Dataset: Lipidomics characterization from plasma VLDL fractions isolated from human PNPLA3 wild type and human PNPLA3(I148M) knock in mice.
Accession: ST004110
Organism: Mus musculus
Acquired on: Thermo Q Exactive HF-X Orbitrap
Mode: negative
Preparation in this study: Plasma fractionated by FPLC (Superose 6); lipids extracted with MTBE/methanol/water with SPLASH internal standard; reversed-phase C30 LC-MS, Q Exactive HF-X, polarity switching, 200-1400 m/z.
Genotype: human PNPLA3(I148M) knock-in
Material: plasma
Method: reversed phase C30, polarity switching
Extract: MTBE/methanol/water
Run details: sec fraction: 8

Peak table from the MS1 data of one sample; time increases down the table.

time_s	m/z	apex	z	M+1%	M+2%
797	280.0899	1.0e5	-	-	-
797	642.8073	9.0e4	-	-	-
797	586.8380	8.8e4	-	-	-
797	248.7294	8.5e4	-	-	-
797	588.8355	6.3e4	-	-	-
798	249.9638	1.4e5	-	-	-
798	576.8824	8.9e4	-	-	-
798	244.0553	1.9e5	-	-	-
798	656.8232	1.2e5	-	-	-
798	248.8302	1.1e5	-	-	-
798	582.9094	9.1e4	-	-	-
798	399.1503	6.5e4	-	-	-
799	242.1764	9.0e4	-	-	-
799	542.8549	5.8e4	-	-	-
801	414.1248	1.0e5	-	-	-
801	540.9242	8.0e4	-	-	-
802	267.0680	1.5e5	-	-	-
802	249.2145	7.6e4	-	-	-
802	325.1845	7.3e4	-	-	-
803	353.9548	9.7e4	-	-	-
803	294.9538	8.6e4	-	-	-
803	346.9977	8.4e4	-	-	-
803	429.1360	6.2e4	-	-	-
804	250.1602	1.0e5	-	-	-
805	466.9450	6.8e4	-	-	-
805	658.8205	6.2e4	-	-	-
805	279.0097	5.0e4	-	-	-
807	668.8425	4.8e4	-	-	-
808	334.0266	8.1e4	-	-	-
808	756.9460	7.5e4	-	-	-
808	339.9045	6.9e4	-	-	-
808	582.8822	1.0e5	-	-	-
808	514.8939	9.9e4	-	-	-
808	237.0756	8.7e4	-	-	-
808	371.9015	6.3e4	-	-	-
809	735.5827	7.2e4	-	-	-
810	427.1563	5.7e4	-	-	-
810	301.1150	5.6e4	-	-	-
811	249.9638	1.2e5	-	-	-
811	231.0484	6.7e4	-	-	-
811	590.8985	6.5e4	-	-	-
811	576.8833	4.4e4	-	-	-
812	708.5471	9.0e4	-	-	-
814	242.1765	1.1e5	-	-	-
814	304.9145	7.1e4	-	-	-
814	306.9191	4.9e4	-	-	-
815	248.8270	1.1e5	-	-	-
815	249.9635	1.1e5	-	-	-
815	315.0822	8.3e4	-	-	-
815	288.9366	5.6e4	-	-	-
816	278.1109	7.7e4	-	-	-
816	701.5860	5.5e4	-	-	-
817	770.9620	6.9e4	-	-	-
817	245.9889	6.2e4	-	-	-
817	325.1844	9.4e4	-	-	-
817	300.0814	6.3e4	-	-	-
818	358.8993	1.9e5	-	-	-
818	350.8675	1.3e5	-	-	-
819	562.8744	1.8e5	-	-	-
819	507.2078	5.8e4	-	-	-
820	290.1194	7.1e4	-	-	-
821	232.9315	1.4e5	-	-	-
821	498.7850	1.3e5	-	-	-
821	250.9805	1.2e5	-	-	-
821	208.0725	9.2e4	-	-	-
822	235.9193	7.6e4	-	-	-
822	719.5877	7.2e4	-	-	-
822	372.1274	7.0e4	-	-	-
823	640.8103	7.6e4	-	-	-
823	209.1540	5.1e4	-	-	-
824	249.1161	9.5e4	-	-	-
825	814.6014	5.9e4	-	-	-
825	758.9421	4.6e4	-	-	-
825	249.0103	1.2e5	-	-	-
825	230.0414	7.7e4	-	-	-
827	726.6449	6.6e4	-	-	-
827	642.8076	6.1e4	-	-	-
828	550.8807	8.0e4	-	-	-
829	301.5255	7.8e4	-	-	-
829	481.4634	5.6e4	-	-	-
829	550.9452	5.3e4	-	-	-
830	664.5721	1.6e5	-	-	-
831	228.9053	9.8e4	-	-	-
831	455.1514	5.9e4	-	-	-
832	757.6480	1.9e5	1	56	-
832	735.5818	8.7e4	-	-	-
832	355.0872	5.5e4	-	-	-
833	212.9648	6.1e4	-	-	-
834	249.9640	1.3e5	-	-	-
834	554.8736	8.9e4	-	-	-
834	209.9262	5.9e4	-	-	-
834	590.8972	4.6e4	-	-	-
834	346.9974	9.6e4	-	-	-
834	507.2074	6.7e4	-	-	-
835	248.9322	1.0e5	-	-	-
835	552.9430	5.6e4	-	-	-
836	224.8695	1.4e5	-	-	-
836	248.8272	9.8e4	-	-	-
837	610.8423	7.3e4	-	-	-
837	411.3851	6.9e4	-	-	-
